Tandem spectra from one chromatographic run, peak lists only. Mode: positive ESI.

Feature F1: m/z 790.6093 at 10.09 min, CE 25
<x>86.097 95.086 120.966 125.000 164.008 184.073 185.076 186.077 187.081 341.304 443.252 463.220 605.548 627.534 649.516 667.523 747.492</x>
<intensity>6 2 17 3 32 100 35 36 8 7 2 3 9 10 87 3 23</intensity>

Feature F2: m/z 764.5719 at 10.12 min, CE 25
<x>79.055 81.070 91.055 93.070 95.086 102.128 105.070 109.101 131.085 184.073 185.077 186.078 239.236 313.273 387.289 623.503</x>
<intensity>3 4 3 3 5 100 2 2 2 9 3 3 2 3 7 62</intensity>

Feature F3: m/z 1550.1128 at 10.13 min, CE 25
<x>86.097 184.073 185.076 341.304 342.309 627.534 628.537 782.568 783.572</x>
<intensity>3 100 7 13 5 38 33 14 15</intensity>

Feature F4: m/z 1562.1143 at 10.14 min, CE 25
<x>81.070 91.055 95.086 97.101 109.101 119.086 133.101 184.073 203.179 330.279 341.304 367.320 627.534 628.537 629.540 651.534 652.538 653.548</x>
<intensity>4 3 5 2 3 3 2 5 4 2 25 9 76 10 4 9 14 100</intensity>

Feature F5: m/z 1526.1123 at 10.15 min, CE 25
<x>86.097 184.073 758.568</x>
<intensity>3 100 23</intensity>

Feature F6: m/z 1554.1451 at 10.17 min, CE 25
<x>86.097 184.073 185.076 786.599 787.602</x>
<intensity>3 100 6 15 15</intensity>

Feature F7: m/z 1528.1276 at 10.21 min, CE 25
<x>86.097 184.073 185.076 758.567 759.571 760.583</x>
<intensity>3 100 3 2 3 22</intensity>

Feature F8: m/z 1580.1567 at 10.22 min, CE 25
<x>86.097 184.073 185.076 786.600 811.603 812.614</x>
<intensity>3 100 2 2 2 18</intensity>

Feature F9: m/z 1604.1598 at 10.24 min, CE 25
<x>86.097 125.000 184.073 836.614</x>
<intensity>3 2 100 22</intensity>

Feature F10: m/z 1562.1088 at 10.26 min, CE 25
<x>81.070 91.054 95.086 97.101 109.101 119.086 184.073 203.179 330.278 341.304 367.320 627.534 628.538 629.541 651.534 652.538 653.549 794.594</x>
<intensity>3 2 4 2 3 2 30 3 2 21 4 71 6 3 6 9 100 5</intensity>

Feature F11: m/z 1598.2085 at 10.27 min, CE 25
<x>86.097 184.073 185.076 786.599 787.603 812.615 813.618</x>
<intensity>4 100 6 7 6 7 7</intensity>

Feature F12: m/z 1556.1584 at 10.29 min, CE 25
<x>86.097 184.073 812.615</x>
<intensity>3 100 21</intensity>

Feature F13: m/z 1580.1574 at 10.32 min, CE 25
<x>86.097 184.073 185.076 812.615 813.618 836.613 837.617</x>
<intensity>3 100 6 9 9 4 4</intensity>

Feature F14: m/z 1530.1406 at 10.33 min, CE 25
<x>86.097 184.073 786.599</x>
<intensity>3 100 24</intensity>

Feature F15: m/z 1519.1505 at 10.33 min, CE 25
<x>86.097 184.073 185.076 603.534 774.599 775.603</x>
<intensity>3 100 6 4 14 15</intensity>

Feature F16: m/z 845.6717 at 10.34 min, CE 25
<x>95.086 102.128 184.073 603.534</x>
<intensity>2 100 4 85</intensity>

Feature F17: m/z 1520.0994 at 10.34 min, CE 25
<x>81.070 91.055 93.070 95.086 109.101 184.073 185.076 294.315 307.299 341.304 385.273 389.304 392.291 603.533 627.534 635.538 775.603 776.566</x>
<intensity>4 2 3 5 3 24 2 2 4 4 61 7 23 100 12 6 2 3</intensity>

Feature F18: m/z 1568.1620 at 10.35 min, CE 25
<x>86.097 184.073 185.076 824.615 825.618</x>
<intensity>3 100 6 12 13</intensity>

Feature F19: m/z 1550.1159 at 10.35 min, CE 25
<x>81.070 83.086 85.102 91.055 93.070 95.086 97.101 109.101 123.117 131.085 184.073 355.321 603.534 604.537 665.549 666.552 806.568 807.571</x>
<intensity>5 2 2 3 2 7 3 4 3 3 25 3 77 61 98 100 4 4</intensity>

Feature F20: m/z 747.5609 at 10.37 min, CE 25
<x>86.097 184.073 185.076 604.537 605.541 606.543</x>
<intensity>3 100 14 4 3 16</intensity>

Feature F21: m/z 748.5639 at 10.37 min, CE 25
<x>86.097 184.073 185.076 186.077 605.541 607.547</x>
<intensity>4 100 20 8 3 7</intensity>

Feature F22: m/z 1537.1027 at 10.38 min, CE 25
<x>81.070 95.086 109.101 184.073 203.179 341.304 342.307 603.534 604.537 605.541 627.534 628.537 629.546 651.534 652.538 653.548 786.600 794.593</x>
<intensity>8 10 5 71 5 33 14 84 20 9 76 67 72 17 27 100 9 6</intensity>

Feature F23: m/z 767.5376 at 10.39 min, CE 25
<x>81.070 95.086 109.101 120.966 164.008 165.012 184.073 185.076 264.267 339.288 340.292 604.537 625.516 626.519 627.535 644.532 724.495 767.534</x>
<intensity>4 4 3 33 70 4 39 5 3 5 5 33 7 100 3 3 30 41</intensity>

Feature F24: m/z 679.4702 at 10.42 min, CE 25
<x>85.102 95.086 109.101 247.934 301.204 301.239 337.274 338.273 345.837 580.797 679.470</x>
<intensity>7 11 7 7 10 16 12 13 7 7 100</intensity>

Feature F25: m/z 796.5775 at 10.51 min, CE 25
<x>86.097 184.073 655.557</x>
<intensity>4 100 8</intensity>

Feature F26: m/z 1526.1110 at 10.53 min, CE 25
<x>81.070 86.097 95.086 97.101 109.101 119.085 123.117 184.073 203.179 355.320 591.533 603.534 641.550 653.551 758.570 782.568</x>
<intensity>3 3 5 2 4 2 2 75 3 23 7 100 88 9 9 8</intensity>

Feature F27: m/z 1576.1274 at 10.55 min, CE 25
<x>81.070 86.097 91.055 95.086 97.101 109.101 119.085 184.073 203.180 341.304 355.320 629.549 640.573 641.550 653.549 654.551 665.550 782.569</x>
<intensity>3 3 3 4 3 3 3 69 3 3 17 3 3 66 100 3 3 8</intensity>

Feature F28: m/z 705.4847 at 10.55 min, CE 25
<x>129.137 176.126 184.073 185.076 193.175 301.210 301.245 314.181 561.260 688.543 705.475</x>
<intensity>6 5 100 11 5 11 9 5 6 5 49</intensity>

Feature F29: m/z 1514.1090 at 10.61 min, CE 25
<x>81.069 95.085 109.101 184.073 267.267 341.304 603.534 604.537 627.533 628.538 629.549 641.550</x>
<intensity>3 4 2 27 2 3 88 4 2 5 100 2</intensity>

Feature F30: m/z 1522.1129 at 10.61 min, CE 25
<x>81.070 93.070 95.086 109.101 121.101 184.073 203.179 341.304 361.272 392.291 611.539 627.532 628.538 629.549</x>
<intensity>3 2 3 2 2 5 3 2 27 14 4 3 5 100</intensity>

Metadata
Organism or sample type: Mus musculus
Mass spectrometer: Thermo Q Exactive Plus Orbitrap
Study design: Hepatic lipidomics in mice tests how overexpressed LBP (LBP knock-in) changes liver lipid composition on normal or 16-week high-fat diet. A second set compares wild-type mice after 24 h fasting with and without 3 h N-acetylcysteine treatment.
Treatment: 24 h fasting, no NAC
Genotype: wild type
Method: positive mode, reversed phase C18
Material: liver
Sample: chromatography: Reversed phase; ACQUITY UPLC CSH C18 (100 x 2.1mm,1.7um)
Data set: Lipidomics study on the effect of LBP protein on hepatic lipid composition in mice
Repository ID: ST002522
